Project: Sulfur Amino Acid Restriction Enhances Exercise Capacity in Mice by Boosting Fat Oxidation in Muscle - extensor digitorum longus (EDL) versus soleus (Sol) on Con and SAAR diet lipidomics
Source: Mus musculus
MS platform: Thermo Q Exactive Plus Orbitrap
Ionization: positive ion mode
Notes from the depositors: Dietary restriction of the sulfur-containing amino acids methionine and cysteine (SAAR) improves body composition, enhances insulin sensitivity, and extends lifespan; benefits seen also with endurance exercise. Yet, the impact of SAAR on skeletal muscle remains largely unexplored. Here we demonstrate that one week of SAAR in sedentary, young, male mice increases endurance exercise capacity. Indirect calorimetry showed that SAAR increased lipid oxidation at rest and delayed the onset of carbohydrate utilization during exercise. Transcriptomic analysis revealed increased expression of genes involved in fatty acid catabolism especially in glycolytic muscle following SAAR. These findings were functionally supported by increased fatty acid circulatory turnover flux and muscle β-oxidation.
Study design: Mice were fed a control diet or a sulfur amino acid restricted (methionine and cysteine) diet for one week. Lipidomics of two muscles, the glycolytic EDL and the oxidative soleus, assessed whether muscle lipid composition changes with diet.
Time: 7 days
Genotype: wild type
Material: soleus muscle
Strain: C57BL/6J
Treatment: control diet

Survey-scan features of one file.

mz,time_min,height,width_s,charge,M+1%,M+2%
792.552,13.37,2.5e6,10,1,50,15
762.505,13.37,2.0e6,10,1,49,12
878.568,13.37,2.0e6,10,1,54,20
780.552,13.39,5.9e6,11,1,51,-
854.568,13.39,2.7e6,10,1,56,15
830.568,13.44,5.3e7,10,1,53,16
852.549,13.44,5.2e6,10,1,53,-
782.568,13.48,7.9e6,10,1,48,12
705.589,13.48,1.6e6,10,1,43,-
447.346,13.48,1.5e6,13,1,33,-
390.335,13.51,3.2e6,8,1,22,-
760.674,13.51,1.1e6,28,1,26,-
732.553,13.56,2.0e7,13,1,44,11
754.534,13.56,2.0e6,13,1,44,-
550.628,13.58,1.5e6,13,1,37,7
818.568,13.60,1.5e6,11,1,55,17
699.639,13.65,7.7e5,13,1,45,-
788.521,13.67,1.5e7,8,1,50,14
810.503,13.70,2.7e6,7,1,49,8
833.587,13.70,7.8e5,10,-,-,-
832.485,13.70,6.4e5,7,1,58,-
740.521,13.72,7.1e5,8,1,44,15
856.584,13.74,1.3e6,11,1,65,19
720.552,13.74,1.3e6,8,1,45,10
828.549,13.79,1.6e7,15,1,54,-
963.904,13.79,5.4e6,15,1,65,22
864.620,13.79,8.4e5,14,1,49,-
809.574,13.81,9.1e6,11,1,15,2
844.523,13.81,8.9e5,15,-,-,-
817.556,13.81,7.1e5,11,2,90,-
806.569,13.84,3.7e8,11,1,51,-
805.835,13.84,7.2e5,11,-,-,-
758.568,13.86,8.1e7,13,1,48,13
807.300,13.86,6.8e5,11,1,51,14
782.568,13.88,5.6e7,11,1,50,-
780.550,13.91,3.9e6,14,1,39,-
785.577,13.91,1.4e6,7,1,15,-
983.873,13.93,4.8e7,13,1,66,24
804.551,13.93,4.0e6,10,1,46,-
384.325,13.93,1.2e6,21,1,25,-
746.568,13.98,1.9e6,11,1,51,12
707.604,13.98,1.6e6,48,-,-,-
693.685,13.98,1.2e6,11,1,47,12
832.583,14.00,4.6e7,11,1,53,16
854.565,14.00,3.7e6,10,1,56,11
814.536,14.00,6.8e5,10,1,60,-
784.583,14.05,3.0e7,14,1,48,13
808.582,14.07,5.5e7,11,1,48,13
764.521,14.07,5.2e7,10,1,50,14
731.605,14.07,1.3e7,11,1,46,10
713.654,14.07,7.9e6,11,1,49,11
786.503,14.07,4.8e6,11,1,47,11
830.566,14.07,3.5e6,11,1,53,-
753.587,14.07,7.3e5,11,1,50,-
716.521,14.09,2.4e6,10,1,44,10
800.758,14.09,8.8e5,13,1,52,15
641.302,14.12,9.9e6,10,1,28,4
740.521,14.12,2.8e6,10,1,45,11
758.713,14.12,1.7e6,43,1,50,14
646.257,14.12,6.6e5,10,1,23,-
784.728,14.14,2.3e6,43,1,54,-
454.107,14.14,1.6e6,10,1,26,60
730.681,14.14,1.5e6,45,1,52,13
772.526,14.16,2.1e6,10,1,46,12
734.569,14.21,6.0e7,10,1,44,11
536.165,14.21,5.1e6,10,1,39,26
756.550,14.21,4.3e6,10,1,41,-
790.539,14.26,3.0e7,11,1,50,13
812.518,14.26,3.4e6,11,1,50,13
535.435,14.26,1.4e6,8,1,34,-
793.581,14.26,6.9e5,6,-,-,-
790.571,14.28,2.6e7,10,1,51,-
820.583,14.28,9.0e6,11,1,54,15
742.537,14.28,2.2e6,11,1,43,11
812.554,14.28,2.0e6,10,1,44,13
858.599,14.28,1.2e6,10,1,53,16
743.676,14.28,1.0e6,48,-,-,-
842.565,14.28,6.3e5,11,1,52,16
766.537,14.30,4.0e6,10,1,48,12
772.584,14.30,1.8e6,11,1,49,15
766.572,14.33,3.6e6,10,1,46,11
742.573,14.33,2.3e6,10,1,44,-
796.583,14.33,1.3e6,10,1,50,14
792.587,14.37,9.2e6,17,1,49,13
814.571,14.37,6.8e5,15,1,54,-
429.372,14.37,6.4e5,14,1,28,-
760.584,14.40,1.1e8,11,1,47,12
782.565,14.40,9.3e6,10,1,47,6
744.591,14.40,9.8e5,11,1,47,14
816.589,14.44,1.8e6,11,1,53,-
800.722,14.47,3.9e6,42,1,58,-
746.676,14.47,2.1e6,45,1,49,13
768.589,14.47,1.2e6,11,1,53,12
797.686,14.47,7.4e5,43,-,-,-
778.536,14.49,3.7e6,10,1,47,13
783.671,14.49,8.2e5,38,1,45,12
818.605,14.51,1.4e6,11,1,51,14
751.535,14.51,6.7e5,7,1,20,-
748.527,14.54,3.5e7,10,1,48,-
788.722,14.54,5.1e6,36,1,52,15
